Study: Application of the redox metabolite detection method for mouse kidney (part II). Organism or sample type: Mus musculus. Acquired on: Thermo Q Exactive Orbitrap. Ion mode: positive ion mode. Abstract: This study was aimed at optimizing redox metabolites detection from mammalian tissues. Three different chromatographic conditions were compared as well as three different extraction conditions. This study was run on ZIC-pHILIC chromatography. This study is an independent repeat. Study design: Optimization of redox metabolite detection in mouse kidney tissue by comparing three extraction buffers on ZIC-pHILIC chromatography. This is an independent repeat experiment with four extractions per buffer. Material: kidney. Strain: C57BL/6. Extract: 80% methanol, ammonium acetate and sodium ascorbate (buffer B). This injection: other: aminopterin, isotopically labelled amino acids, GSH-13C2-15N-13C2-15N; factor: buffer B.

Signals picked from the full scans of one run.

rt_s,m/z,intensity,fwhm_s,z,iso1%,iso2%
524,388.173,1.2e6,13,-,-,-
525,666.132,9.0e6,15,1,29,6
525,90.055,5.6e6,4,-,-,-
525,110.071,3.2e6,13,1,7,-
525,333.569,1.5e6,13,2,31,-
525,688.114,1.4e6,12,1,26,-
527,252.077,1.5e6,9,1,13,-
528,132.066,5.1e6,19,1,10,-
528,306.154,3.7e6,12,1,12,-
528,344.146,1.3e6,16,-,-,-
530,280.092,3.5e7,9,1,8,1
530,132.072,4.8e6,16,-,-,-
530,296.066,3.9e6,9,1,6,-
531,74.096,6.6e6,48,-,-,-
531,263.146,5.8e6,12,1,10,-
531,537.195,4.1e6,7,1,23,-
531,124.999,3.2e6,9,-,-,-
533,132.077,6.1e8,20,1,5,-
533,90.055,2.7e7,20,-,-,-
533,258.123,9.3e6,12,-,-,-
533,133.074,6.5e6,22,-,-,-
533,487.198,3.4e6,16,1,25,-
533,336.087,3.3e6,15,-,-,-
533,247.128,3.0e6,19,-,-,-
534,114.066,3.7e6,19,-,-,-
536,132.082,3.8e6,16,-,-,-
536,768.122,2.9e6,15,1,41,-
536,86.096,1.3e6,19,-,-,-
536,132.037,1.2e6,20,-,-,-
537,515.213,4.7e7,14,1,17,4
537,446.159,5.2e6,23,1,18,-
537,134.081,2.4e6,19,-,-,-
537,361.087,2.0e6,28,-,-,-
537,445.163,1.8e6,25,-,-,-
537,361.165,1.8e6,17,-,-,-
537,646.282,1.4e6,14,-,-,-
537,132.070,1.4e6,19,-,-,-
537,350.181,1.2e6,13,-,-,-
538,362.083,6.4e6,29,-,-,-
538,258.132,3.6e6,19,-,-,-
538,258.083,3.0e6,20,-,-,-
538,261.604,2.4e6,13,-,-,-
538,132.117,1.2e6,20,-,-,-
540,389.179,4.0e7,16,1,14,2
540,132.083,1.7e6,14,-,-,-
540,523.199,1.4e6,16,-,-,-
540,127.020,1.3e6,19,-,-,-
541,258.110,3.2e9,20,1,9,1
541,230.095,3.0e7,25,1,9,6
541,262.102,9.8e6,16,2,28,-
541,259.107,9.1e6,20,-,-,-
541,284.106,9.0e6,22,1,12,-
541,125.000,7.0e6,10,-,-,-
541,184.073,4.7e6,17,-,-,-
541,98.984,2.3e6,10,-,-,-
541,304.150,1.4e6,19,-,-,-
541,479.140,1.4e6,10,-,-,-
543,104.107,1.1e7,17,1,6,-
543,605.173,1.1e7,14,1,23,7
543,695.133,2.5e6,12,-,-,-
543,283.109,2.1e6,23,-,-,-
543,86.096,2.0e6,12,-,-,-
543,71.073,1.7e6,14,-,-,-
543,370.052,1.6e6,16,-,-,-
543,633.153,1.4e6,9,-,-,-
543,215.070,1.3e6,10,-,-,-
543,186.106,1.2e6,19,-,-,-
544,348.070,1.8e8,16,1,11,2
546,598.100,3.5e6,12,-,-,-
546,723.114,1.6e6,14,-,-,-
546,126.017,1.2e6,13,-,-,-
546,307.083,1.2e6,14,-,-,-
547,258.124,1.2e7,7,-,-,-
547,258.002,2.9e6,25,-,-,-
547,258.080,2.2e6,19,-,-,-
549,126.022,2.1e8,19,1,2,5
549,251.036,2.5e7,14,1,4,10
549,143.048,3.9e6,20,-,-,-
549,501.066,3.6e6,12,-,-,-
549,136.061,3.3e6,17,-,-,-
549,376.051,2.8e6,13,-,-,-
549,170.058,1.7e6,16,-,-,-
550,129.066,3.2e6,14,-,-,-
550,626.080,1.7e6,9,-,-,-
550,127.021,1.5e6,16,-,-,-
550,108.011,1.2e6,14,-,-,-
550,229.118,1.2e6,17,-,-,-
551,110.027,4.1e6,10,-,-,-
551,148.004,2.2e6,22,-,-,-
553,84.044,3.6e6,9,-,-,-
553,126.027,1.4e6,15,-,-,-
554,73.789,1.4e6,7,-,-,-
556,123.055,6.9e6,7,-,-,-
556,74.096,6.7e6,9,-,-,-
556,110.027,4.9e6,7,-,-,-
556,73.789,2.0e6,13,-,-,-
557,147.076,1.8e8,15,1,0,1
557,130.050,9.1e7,15,1,5,-
557,148.080,1.0e7,15,1,13,-
557,789.131,1.8e6,12,1,28,12
559,664.116,6.9e7,13,1,25,6
559,332.561,6.0e7,13,2,22,-
559,542.068,3.1e6,13,1,20,-
559,73.790,2.6e6,7,-,-,-
559,148.073,1.4e6,13,-,-,-
560,148.060,4.9e6,9,-,-,-
560,251.069,3.1e6,15,1,8,-
560,133.061,1.9e6,12,-,-,-
562,146.092,2.4e6,16,-,-,-
562,261.144,2.0e6,13,1,11,-
563,190.118,4.1e6,13,1,7,-
563,337.079,2.3e6,13,1,14,-
563,189.123,2.1e6,13,1,9,14
563,342.140,1.2e6,13,-,-,-
566,233.113,4.7e6,12,1,9,-
566,230.113,1.1e6,13,1,9,-
568,360.141,2.9e6,13,1,14,-
568,288.074,2.3e6,18,1,10,-
568,269.113,1.5e6,13,1,15,-
569,104.071,1.9e6,7,-,-,-
570,90.055,3.9e6,12,1,3,-
572,148.060,7.4e7,6,-,-,-
572,219.097,2.0e6,16,1,9,-
573,308.091,1.6e8,15,1,11,4
573,330.073,1.5e7,15,1,11,4
573,156.077,4.6e6,28,1,6,-
573,346.047,3.0e6,15,1,12,9
573,615.175,2.3e6,12,1,27,12
573,298.176,2.0e6,22,1,19,-
573,263.123,1.6e6,16,1,11,-
573,637.157,1.5e6,10,1,26,13
573,384.115,1.3e6,13,1,13,-
575,102.055,2.2e6,7,-,-,-
576,323.145,3.3e6,15,1,12,-
578,227.114,1.3e7,13,1,9,-
578,212.095,7.3e6,34,1,8,4
578,104.071,4.1e6,13,1,4,-
578,332.145,4.1e6,10,1,15,-
578,148.056,1.6e6,10,-,-,-
579,130.050,4.2e7,15,-,-,-
579,74.096,7.2e6,23,-,-,-
579,523.147,1.1e6,10,1,22,-
581,148.060,2.3e8,15,1,6,1
581,84.044,4.2e6,16,1,4,-
581,102.055,3.5e6,10,1,4,-
581,134.045,2.0e6,4,-,-,-
582,76.039,5.6e6,12,1,3,-
582,309.129,3.2e6,13,1,12,-
582,106.050,2.1e6,18,-,-,-
582,453.101,1.3e6,13,1,21,-
584,118.061,8.6e7,19,1,4,1
584,238.045,4.8e6,13,1,7,-
584,425.044,3.1e6,13,1,16,-
585,216.063,5.5e7,16,1,5,1
585,431.119,4.6e6,12,1,10,4
587,198.052,2.9e6,15,1,8,-
587,421.111,1.4e6,10,-,-,-
588,399.144,2.7e7,18,1,15,-
588,399.129,1.1e7,12,1,9,-
588,301.127,9.5e6,12,1,8,2
588,427.106,1.5e6,10,-,-,-
590,173.021,4.5e6,6,-,-,-
590,125.000,1.5e6,15,-,-,-
591,184.073,6.5e8,16,1,5,1
591,367.139,3.5e7,10,1,11,2
591,185.070,2.2e6,18,-,-,-
593,134.045,2.2e7,15,1,5,1
593,560.079,4.7e6,15,-,-,-
593,206.055,3.3e6,16,-,-,-
593,116.034,2.1e6,15,-,-,-
593,378.069,1.2e6,12,1,15,-
594,262.050,1.5e7,22,1,5,4
594,184.082,2.9e6,14,-,-,-
594,162.076,2.1e6,18,1,6,-
594,88.039,1.7e6,16,-,-,-
594,389.239,1.2e6,15,1,20,-
597,173.021,1.4e7,9,1,3,1
597,306.058,2.3e6,11,1,7,-
597,98.984,1.9e6,16,-,-,-
597,259.140,1.5e6,16,-,-,-
598,176.103,5.4e6,16,1,8,-
598,159.076,2.4e6,16,1,6,-
598,333.140,2.1e6,10,1,11,-
598,195.003,1.4e6,13,-,-,-
600,428.037,2.5e7,13,1,10,2
602,74.096,9.0e6,57,1,5,-
602,275.052,1.9e6,15,1,10,-
602,178.071,1.5e6,12,-,-,-
602,450.019,1.2e6,15,1,18,-
604,335.063,2.4e6,14,1,12,-
606,325.043,8.6e6,13,1,9,2
606,300.084,1.8e6,11,1,10,-
606,245.113,1.7e6,15,1,11,-
606,212.043,1.4e6,15,-,-,-
609,276.119,3.7e7,13,1,11,1
609,489.115,1.4e7,13,1,15,3
609,205.082,1.3e7,15,1,7,1
609,608.089,6.8e6,17,1,20,5
609,166.071,2.5e6,21,1,6,5
609,204.086,2.1e6,17,-,-,-
609,298.052,1.5e6,19,-,-,-
609,270.100,1.4e6,15,-,-,-
611,272.160,2.6e6,17,1,12,-
611,245.061,1.4e6,15,2,16,-
613,176.067,1.7e6,15,1,6,-
615,319.125,2.3e6,13,1,11,-
615,273.119,1.8e6,15,1,11,-
615,353.112,1.6e6,15,1,10,-
615,357.122,1.2e6,17,1,15,-
617,255.064,1.5e6,13,1,8,-
617,341.107,1.4e6,13,1,13,-
619,261.144,3.8e6,13,1,8,-
619,244.093,1.4e6,15,1,9,-
622,137.046,2.9e6,11,-,-,-
622,300.192,1.4e6,15,1,17,-
622,175.083,1.2e6,20,-,-,-
624,349.054,1.8e7,15,1,10,2
624,371.036,2.2e6,11,1,11,-
624,233.149,1.6e6,13,1,10,-
624,285.155,1.5e6,13,1,13,-
624,283.140,1.3e6,13,1,14,-
626,241.031,4.6e6,13,1,6,-
626,431.166,2.2e6,9,1,18,-
626,277.139,1.9e6,11,1,10,-
626,289.150,1.6e6,11,1,13,17
626,235.092,1.6e6,13,1,9,-
628,490.074,2.4e6,11,1,11,-
630,284.079,1.6e6,15,1,18,-
632,424.064,1.7e6,11,1,7,-
632,305.027,1.5e6,15,1,3,-
635,142.026,2.1e7,15,1,3,1
635,262.139,9.3e6,15,1,11,1
635,283.045,6.9e6,13,1,5,2
635,164.008,1.8e6,22,-,-,-
637,324.059,1.6e6,30,1,11,-
641,338.076,8.4e6,15,1,9,2
641,335.135,1.5e6,17,1,17,-
645,631.150,1.2e6,15,1,22,-
648,437.134,2.4e7,13,1,17,4
648,276.155,2.7e6,17,1,13,-
648,268.102,1.6e6,19,1,13,-
648,223.074,1.2e6,15,1,8,-
650,290.134,1.7e7,13,1,12,1
650,219.134,9.0e6,13,1,10,-
650,247.140,4.7e6,13,1,10,-
650,249.144,1.9e6,13,1,10,-
650,260.160,1.6e6,15,1,13,-
650,274.176,1.5e6,13,1,13,-
652,305.145,5.2e6,15,1,12,-
652,198.097,3.0e6,17,1,7,-
652,319.197,2.4e6,13,1,16,-
652,104.107,2.2e6,6,-,-,-
652,257.089,2.0e6,17,1,9,-
654,203.052,1.4e7,13,1,6,1
654,383.116,8.0e6,13,1,13,3
654,389.132,7.3e6,15,1,13,2
654,285.121,5.2e6,15,1,10,1
654,447.068,3.8e6,15,1,11,3
658,104.107,2.0e7,6,-,-,-
658,291.155,4.9e6,15,1,13,-
658,405.009,4.2e6,15,1,10,2
658,289.187,3.6e6,13,1,11,-
658,275.160,3.2e6,13,1,12,-
658,508.003,2.4e6,15,1,12,-
658,584.089,2.3e6,15,1,16,4
658,422.036,1.7e6,15,1,9,24
658,258.144,1.6e6,17,1,12,-
658,368.122,1.1e6,11,1,13,-
661,319.161,4.8e6,13,1,13,3
661,484.117,4.6e6,22,1,17,10
661,253.118,2.4e6,13,1,13,-
661,276.119,2.0e6,26,1,10,-
663,104.107,7.6e7,6,-,-,-
665,258.110,1.0e8,15,-,-,-
665,132.077,1.6e7,15,-,-,-
665,162.112,7.4e6,15,1,8,-
665,148.060,6.4e6,15,1,6,-
665,147.076,5.6e6,15,-,-,-
665,309.129,3.5e6,13,-,-,-
665,310.113,3.0e6,13,-,-,-
665,126.022,2.6e6,13,-,-,-
665,230.095,1.6e6,15,1,10,-
665,288.074,1.3e6,6,-,-,-
665,260.114,1.3e6,13,-,-,-
669,358.113,2.4e7,15,1,17,2
669,364.065,1.9e7,15,1,11,2
669,380.095,5.5e6,15,1,16,3
669,396.069,1.6e6,15,1,17,-
671,259.113,8.4e6,15,-,-,-
671,74.096,5.6e6,74,-,-,-
671,291.129,4.5e6,13,1,10,5
671,118.086,2.7e6,15,-,-,-
671,372.545,2.6e6,13,2,23,-
671,123.055,2.5e6,17,-,-,-
671,162.076,2.3e6,15,-,-,-
671,342.139,2.0e6,13,-,-,-
671,118.061,2.0e6,13,-,-,-
671,386.047,1.9e6,15,1,16,-
673,744.082,6.0e6,13,1,23,7
673,277.150,1.9e6,17,1,11,-
678,205.154,1.7e6,19,1,12,-
680,427.095,4.6e7,15,1,15,7
680,277.103,3.3e7,13,1,11,1
680,105.110,1.4e7,28,1,2,-
680,205.118,5.0e6,13,1,9,-
680,449.077,4.8e6,13,1,15,9
680,309.165,2.3e6,24,1,13,-
680,104.110,1.8e6,22,-,-,-
680,104.103,1.6e6,9,-,-,-
684,243.074,2.5e7,17,1,6,1
684,370.073,1.2e6,15,1,13,11
686,485.141,2.4e6,15,1,14,3
689,265.056,3.0e6,22,1,7,-
689,104.111,1.4e6,15,-,-,-
691,311.102,6.7e6,13,1,9,5
691,292.113,1.1e6,13,-,-,-
693,258.110,3.1e7,9,1,9,1
693,162.112,2.5e6,9,-,-,-
693,147.076,1.9e6,9,-,-,-
695,132.077,4.8e6,7,-,-,-
697,262.139,1.2e6,22,-,-,-
704,175.144,3.7e6,20,1,9,-
704,323.145,2.0e6,17,1,14,-
706,635.141,3.5e6,17,1,26,10
708,613.159,3.9e7,15,1,24,10
708,307.083,1.3e7,13,2,22,-
708,242.641,2.4e6,15,2,28,-
717,556.138,1.8e6,15,1,24,8
719,444.031,1.2e6,20,1,13,-
723,203.150,7.7e6,24,1,9,-
743,258.110,8.9e6,9,1,8,-
743,132.077,2.2e6,9,-,-,-
743,162.112,1.5e6,9,-,-,-
754,298.187,2.3e6,22,-,-,-
758,258.110,4.4e6,9,-,-,-
767,189.160,2.1e7,20,1,9,-
767,405.009,3.1e6,17,1,11,2
767,598.068,2.6e6,17,1,18,5
767,603.024,1.4e6,17,1,17,-
769,104.107,5.9e6,9,-,-,-
769,162.112,1.6e6,9,-,-,-
769,132.077,1.5e6,9,-,-,-
774,116.071,1.6e6,22,1,6,-
774,133.097,1.4e6,22,1,5,-
778,191.139,1.8e6,20,1,8,-
785,347.229,1.4e6,22,1,16,-
806,161.128,3.6e6,17,1,8,-
833,147.113,2.6e6,9,-,-,-
847,147.113,1.5e7,11,1,7,-
847,130.086,4.7e6,18,1,7,-
856,246.181,7.4e6,24,1,11,1
861,175.119,2.1e6,6,-,-,-
867,175.119,1.2e7,7,-,-,-
871,137.071,2.0e6,37,1,8,-
873,175.119,2.6e7,6,-,-,-
885,175.119,4.4e7,12,1,6,-
888,185.127,3.2e6,28,-,-,-
922,74.097,3.3e6,7,-,-,-
936,74.096,3.1e6,6,-,-,-
939,74.096,3.1e6,27,-,-,-
962,74.096,3.0e6,10,-,-,-
1013,74.096,2.4e6,9,-,-,-
1043,74.096,2.9e6,13,-,-,-
1061,139.123,1.2e6,81,-,-,-
1070,139.123,1.2e6,28,-,-,-
1103,139.123,1.2e6,19,-,-,-
1148,128.953,3.1e6,27,-,-,-
1174,168.946,2.2e6,21,-,-,-
1180,234.917,4.5e6,43,1,3,2
1180,274.910,3.4e6,42,1,3,-
1180,340.882,2.1e6,42,1,4,-
1180,380.874,1.5e6,42,-,-,-
1181,168.946,2.7e6,22,1,1,-
1181,446.846,1.5e6,39,-,-,-
1186,128.953,1.5e7,37,-,-,-
1196,144.927,1.8e6,7,-,-,-
1202,160.901,1.4e6,6,-,-,-
1202,250.891,1.2e6,13,1,3,8
1204,144.927,3.4e6,12,1,2,8
1211,160.901,4.0e6,12,1,1,-
1237,176.875,1.4e7,36,-,-,-
1237,94.930,4.1e6,36,-,-,-
1237,178.873,2.8e6,36,-,-,-
1237,314.787,1.7e6,37,1,3,34
1237,232.841,1.1e6,34,-,-,-
1257,160.901,2.2e6,6,-,-,-
